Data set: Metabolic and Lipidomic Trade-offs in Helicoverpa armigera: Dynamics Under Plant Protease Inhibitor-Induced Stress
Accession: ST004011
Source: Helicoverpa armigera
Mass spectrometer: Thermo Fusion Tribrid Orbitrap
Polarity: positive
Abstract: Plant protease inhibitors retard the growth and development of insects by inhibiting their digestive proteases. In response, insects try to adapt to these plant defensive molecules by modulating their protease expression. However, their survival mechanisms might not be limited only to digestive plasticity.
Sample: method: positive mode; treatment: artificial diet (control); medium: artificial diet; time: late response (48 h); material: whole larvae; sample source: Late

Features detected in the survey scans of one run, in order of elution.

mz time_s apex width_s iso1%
563.218 33 4.3e6 6 27
258.108 37 3.8e6 12 8
680.296 37 1.5e6 7 27
296.064 39 1.9e6 11 9
321.129 39 1.3e6 9 11
377.143 39 1.3e6 15 19
534.288 39 1.2e6 15 28
277.103 40 9.5e6 11 10
273.119 40 1.1e6 7 -
281.105 42 1.4e6 11 14
383.180 46 1.5e6 13 19
262.236 46 1.3e6 9 18
309.204 50 1.6e6 17 19
291.193 50 1.2e6 18 21
348.272 52 7.6e6 9 20
290.267 52 4.1e6 9 15
365.170 52 3.1e6 13 19
371.216 53 5.3e6 9 20
367.185 53 4.0e6 13 18
443.308 53 2.3e6 11 25
554.341 53 1.9e6 9 26
358.225 53 1.0e6 9 27
369.201 55 1.8e7 13 21
297.240 55 5.6e6 11 22
279.230 55 5.0e6 11 20
355.243 55 2.5e6 9 22
315.251 55 1.5e6 11 18
333.261 55 1.5e6 11 20
425.298 55 1.4e6 9 23
466.313 55 1.4e6 9 31
353.227 57 8.1e6 13 20
313.235 57 7.6e6 13 19
387.177 57 7.4e6 9 24
425.133 57 3.8e6 11 22
293.209 57 2.4e6 20 19
311.219 57 1.8e6 17 21
404.204 57 1.7e6 9 23
351.212 57 1.1e6 15 24
295.225 59 1.2e7 15 19
277.214 59 4.9e6 18 21
351.191 61 3.2e6 9 19
534.315 61 1.5e6 9 31
393.283 63 3.9e6 9 25
376.257 63 2.6e6 9 20
383.217 63 1.8e6 20 18
453.164 64 1.2e7 14 25
274.280 64 2.2e6 11 20
362.324 64 1.4e6 9 22
274.272 66 4.5e8 11 18
318.298 66 4.2e7 11 20
415.208 66 3.4e7 13 26
503.308 66 9.6e6 13 30
432.235 66 9.5e6 13 30
688.474 66 3.5e6 9 41
460.266 66 2.7e6 14 35
867.366 66 1.7e6 9 58
274.263 68 3.2e6 11 16
274.265 68 2.9e6 7 18
644.448 70 2.0e6 9 38
437.190 70 1.5e6 23 28
536.331 72 2.2e6 24 27
316.282 73 1.6e6 11 21
387.190 73 1.1e6 11 18
288.287 77 9.9e6 16 19
272.257 77 6.6e6 11 18
290.267 77 2.9e6 13 18
256.262 77 2.1e6 9 18
425.298 77 1.6e6 13 24
367.243 77 1.3e6 20 20
254.246 77 1.1e6 11 19
353.206 81 4.1e6 13 19
351.191 81 3.9e6 16 20
330.261 81 1.1e6 18 19
279.230 82 7.9e6 13 21
335.217 82 6.4e6 15 19
297.240 82 6.3e6 13 19
313.235 82 4.6e6 11 19
315.251 82 2.5e6 11 20
286.308 82 1.7e6 11 20
337.232 84 1.8e7 13 20
392.251 84 1.8e6 11 22
492.305 92 3.6e6 13 26
538.347 92 1.4e6 14 29
302.303 95 1.1e8 5 28
346.329 95 1.1e7 11 21
302.294 97 1.2e6 11 18
597.299 99 3.0e6 16 28
337.271 99 1.9e6 22 23
542.320 101 3.0e6 13 33
518.321 102 8.0e7 15 29
522.278 102 1.1e7 18 27
540.302 102 7.5e6 15 29
556.276 102 2.3e6 15 30
854.546 102 1.1e6 9 45
476.274 104 2.0e7 15 25
498.255 104 1.1e6 15 26
258.277 106 6.7e6 13 17
856.562 106 1.4e6 11 46
579.289 106 1.2e6 20 31
468.305 108 6.9e6 13 25
339.248 108 1.6e6 11 20
506.320 110 8.7e6 13 28
316.319 110 3.9e6 27 20
480.305 110 1.7e6 15 27
357.272 113 1.8e6 13 20
300.287 117 2.4e6 13 19
494.321 119 6.1e7 14 26
516.302 119 6.4e6 11 25
532.276 119 1.5e6 11 25
452.274 121 3.0e6 18 23
301.139 124 2.3e6 11 18
317.206 126 1.2e6 9 21
349.232 126 1.2e6 18 21
351.248 128 6.2e6 11 20
367.222 128 1.1e6 9 21
277.214 130 2.4e6 14 16
311.256 130 2.2e6 16 20
295.224 130 1.4e6 16 21
485.286 130 1.2e6 11 33
542.318 132 4.2e7 7 25
558.292 132 8.1e6 7 24
802.484 132 2.4e6 7 -
836.535 132 2.4e6 7 36
482.320 132 2.3e6 19 21
1061.647 133 1.0e7 7 67
1013.650 133 1.7e6 9 70
520.360 135 4.5e6 16 29
520.307 135 2.5e6 23 -
520.372 135 2.1e6 10 -
1050.650 135 1.2e6 12 -
520.295 135 1.1e6 11 30
520.336 137 1.0e9 23 29
1039.665 137 5.9e7 12 57
502.326 137 3.2e6 14 29
521.315 137 2.0e6 23 -
478.289 139 1.6e8 19 25
997.618 139 2.9e7 14 54
520.327 139 1.9e7 12 -
955.572 139 9.2e6 14 50
337.271 139 7.2e6 14 22
500.271 140 2.6e6 35 -
351.334 140 1.5e6 17 31
524.294 144 3.7e6 26 29
424.339 147 3.3e6 16 26
1019.600 147 3.0e6 28 51
409.303 149 1.1e7 16 25
504.320 149 7.3e6 28 32
487.294 149 1.4e6 28 28
431.285 151 1.2e6 18 28
508.336 154 5.0e6 14 29
374.360 160 4.3e6 14 23
330.334 161 7.5e7 14 21
496.336 177 7.8e7 14 27
518.318 177 1.0e7 14 27
286.308 177 3.5e6 16 20
814.551 177 1.6e6 11 45
534.292 177 1.6e6 13 26
400.375 179 1.1e6 23 23
356.350 183 1.9e7 18 23
457.397 186 1.5e6 16 32
400.339 190 6.1e6 13 33
407.285 190 1.3e6 11 19
385.303 192 6.7e6 14 22
342.370 192 1.2e6 11 21
544.333 193 3.4e7 41 29
560.307 193 4.0e6 39 29
805.006 193 2.5e6 19 83
612.320 193 1.7e6 9 40
1065.678 195 1.0e7 19 55
1066.180 195 1.6e6 12 23
1043.696 197 4.0e7 12 59
522.334 197 7.8e6 14 25
522.329 197 5.7e6 18 35
522.322 197 1.9e6 16 26
523.331 197 1.6e6 18 18
522.352 199 7.8e8 16 29
454.289 199 3.9e6 16 23
1017.681 199 3.2e6 14 53
504.342 199 2.6e6 16 25
975.634 199 1.3e6 12 51
480.305 200 6.5e7 16 27
1001.649 200 1.2e7 12 56
339.287 200 3.4e6 16 23
522.382 200 1.3e6 18 -
353.350 200 1.2e6 19 22
959.603 202 2.2e6 12 57
1023.631 204 2.6e6 23 51
502.287 204 2.0e6 36 25
426.355 211 8.2e6 16 28
411.319 215 8.0e6 16 28
433.300 215 1.5e6 16 22
485.286 220 1.5e7 16 32
502.313 220 1.2e7 16 34
1006.631 220 4.5e6 14 63
309.240 220 1.5e6 27 -
548.367 222 4.1e6 16 29
1028.613 222 2.8e6 16 62
324.287 229 2.1e6 14 22
510.352 231 2.0e6 16 27
507.268 244 5.4e6 45 33
523.242 244 2.9e6 36 34
530.344 244 1.7e6 43 31
531.270 251 1.6e6 16 33
352.318 258 1.2e6 16 24
402.391 260 2.4e6 14 25
358.365 265 4.1e7 14 24
534.448 267 2.7e6 13 37
377.263 274 1.5e6 25 20
311.256 281 2.4e6 16 21
314.340 285 1.6e6 14 20
315.251 288 1.8e7 14 21
337.232 288 8.7e6 13 19
259.188 288 2.2e6 14 16
360.308 288 1.1e6 13 22
695.387 294 2.7e6 13 45
679.413 297 6.3e6 14 43
659.283 297 2.3e6 13 37
674.458 299 1.0e7 14 43
654.327 299 1.0e7 13 36
428.370 299 4.9e6 18 28
637.301 299 2.3e6 13 39
427.300 303 5.6e6 13 24
550.383 303 2.6e6 15 32
372.344 308 1.2e6 16 21
326.303 310 2.3e6 15 20
524.367 312 2.2e7 16 29
546.349 312 5.6e6 13 26
482.321 312 2.2e6 16 23
601.367 314 4.7e6 13 36
596.412 316 3.5e6 15 35
563.345 323 1.6e6 15 34
428.407 332 5.5e6 13 29
353.264 337 3.4e6 18 22
313.271 341 1.2e6 36 21
532.396 345 1.0e7 13 35
437.338 345 7.1e6 13 32
455.349 345 5.9e6 13 34
537.351 345 5.3e6 16 34
523.372 354 3.6e7 13 35
539.346 354 4.2e6 13 36
545.427 354 2.8e6 13 34
379.279 354 1.5e6 27 22
423.359 356 4.6e7 15 33
441.369 356 1.5e7 15 32
405.348 356 9.7e6 15 32
518.417 356 5.9e6 13 34
501.390 356 3.6e6 15 35
640.474 356 2.1e6 33 39
483.380 356 1.4e6 15 37
273.219 356 1.3e6 15 22
466.326 358 1.4e6 15 26
624.479 359 2.1e6 41 38
546.448 359 1.5e6 24 35
408.305 365 1.6e6 15 22
516.401 384 2.9e6 11 33
421.343 384 1.7e6 11 35
521.357 386 3.3e6 13 35
537.388 395 1.5e6 13 35
565.361 396 1.9e6 13 31
455.331 413 5.4e6 11 26
816.569 429 1.4e6 18 46
406.326 429 1.1e6 36 28
434.360 431 2.6e7 15 30
439.315 431 1.3e7 13 29
357.313 431 1.2e7 15 27
339.302 431 3.7e6 15 25
455.289 431 2.1e6 11 31
456.438 433 2.5e7 15 31
478.420 438 1.1e6 9 26
381.295 440 8.9e6 11 22
739.601 440 2.0e6 11 49
1036.683 440 1.6e6 11 67
391.281 464 2.2e6 18 27
413.263 464 1.1e6 38 30
925.514 471 1.6e6 27 -
371.313 473 1.7e6 13 23
448.375 473 1.3e6 13 30
818.585 484 1.0e6 15 51
528.495 493 1.3e6 25 36
484.469 509 9.6e7 19 32
617.471 509 3.4e6 8 37
591.455 509 2.5e6 8 35
615.455 509 2.2e6 10 40
632.390 509 1.6e6 12 39
763.528 509 1.6e6 8 40
610.500 509 1.4e6 12 40
586.500 509 1.1e6 12 40
758.573 509 1.1e6 10 34
360.321 515 4.1e6 9 23
697.653 515 1.6e6 9 50
675.672 517 2.9e7 13 49
338.339 517 2.1e7 13 23
934.634 517 1.9e7 9 63
939.589 517 3.0e6 11 63
429.370 519 1.5e6 11 31
431.176 524 2.4e7 15 28
798.559 526 1.2e6 26 54
784.486 533 1.2e6 11 50
381.370 535 1.5e6 13 28
556.526 541 2.0e6 13 38
612.515 544 2.6e6 37 38
498.485 546 1.1e6 17 36
577.479 552 1.4e6 26 40
617.471 552 1.4e6 33 39
502.422 553 2.5e7 13 34
425.375 553 3.0e6 13 31
407.364 553 1.3e6 13 31
507.377 555 7.5e6 13 34
778.533 555 1.9e6 17 48
523.351 555 1.4e6 13 36
530.453 555 1.1e6 13 39
702.502 557 1.2e6 18 44
670.463 561 2.4e6 13 43
556.526 563 5.1e6 13 36
800.575 566 2.7e6 20 50
774.559 566 1.3e6 22 46
673.524 570 6.6e6 15 42
673.500 572 1.4e6 17 45
788.541 578 1.4e6 9 27
782.565 578 1.3e6 37 -
512.527 579 2.1e6 11 -
512.504 581 3.8e8 14 35
534.485 581 3.5e6 9 34
512.486 583 2.4e6 14 37
754.538 586 6.1e6 20 48
804.554 588 3.3e6 16 43
431.352 590 3.2e6 15 26
738.507 592 1.1e7 15 46
633.496 592 1.7e6 16 37
447.347 592 1.1e6 20 33
852.560 594 1.6e6 13 45
780.554 596 1.1e8 11 49
675.543 596 3.5e7 9 39
802.535 596 1.3e7 9 49
697.525 596 4.3e6 9 47
870.523 596 1.4e6 11 51
728.523 598 2.5e6 13 47
409.404 598 2.4e6 13 26
592.493 598 2.2e6 13 40
631.491 598 1.4e6 17 48
538.519 598 1.3e6 22 33
584.561 599 2.1e6 13 37
764.543 609 2.1e6 19 48
717.554 610 7.4e6 19 43
596.525 610 3.0e6 23 41
650.535 610 2.0e6 17 37
704.522 610 1.7e6 32 47
655.491 610 1.6e6 17 42
878.575 610 1.2e6 15 52
687.543 610 1.1e6 26 39
768.554 612 7.1e6 19 46
579.498 612 2.6e6 17 38
429.372 612 2.4e6 19 31
786.528 612 1.2e6 24 50
742.538 614 3.1e6 11 50
698.499 614 2.1e6 14 50
526.519 616 1.7e6 14 34
752.520 618 2.7e6 12 43
730.538 620 3.4e7 15 43
561.488 620 3.8e6 13 42
396.420 620 3.0e6 11 29
601.480 620 2.9e6 19 45
677.560 620 2.4e6 13 44
764.522 620 1.4e6 15 57
445.367 620 1.3e6 12 34
778.536 622 6.0e6 11 52
659.512 622 3.5e6 14 40
736.489 622 1.3e6 11 41
740.523 624 1.3e8 13 45
756.554 624 1.2e8 18 47
714.507 624 2.9e7 13 41
762.504 624 6.4e6 13 44
568.494 624 3.0e6 34 40
802.596 624 2.1e6 15 52
599.465 624 1.5e6 11 31
295.227 624 1.2e6 21 30
806.570 626 5.6e6 9 53
551.467 626 3.4e6 18 41
584.561 628 2.1e6 14 35
718.538 628 1.6e6 25 33
782.570 629 1.2e9 23 48
689.559 629 5.8e6 16 46
719.570 629 4.7e6 16 48
577.483 629 4.4e6 18 40
1185.344 629 2.2e6 14 -
794.061 629 2.1e6 19 -
854.575 629 1.4e6 9 58
782.613 631 5.4e6 19 49
782.625 631 2.3e6 21 -
701.559 634 4.3e7 21 41
594.509 634 6.2e6 35 -
783.529 634 3.4e6 21 23
782.516 634 3.1e6 23 40
793.559 634 2.3e6 19 54
731.570 636 3.1e6 21 -
805.054 636 2.7e6 23 -
1184.341 636 1.6e6 14 122
702.507 636 1.5e6 19 40
1195.332 636 1.3e6 19 110
783.627 636 1.1e6 21 -
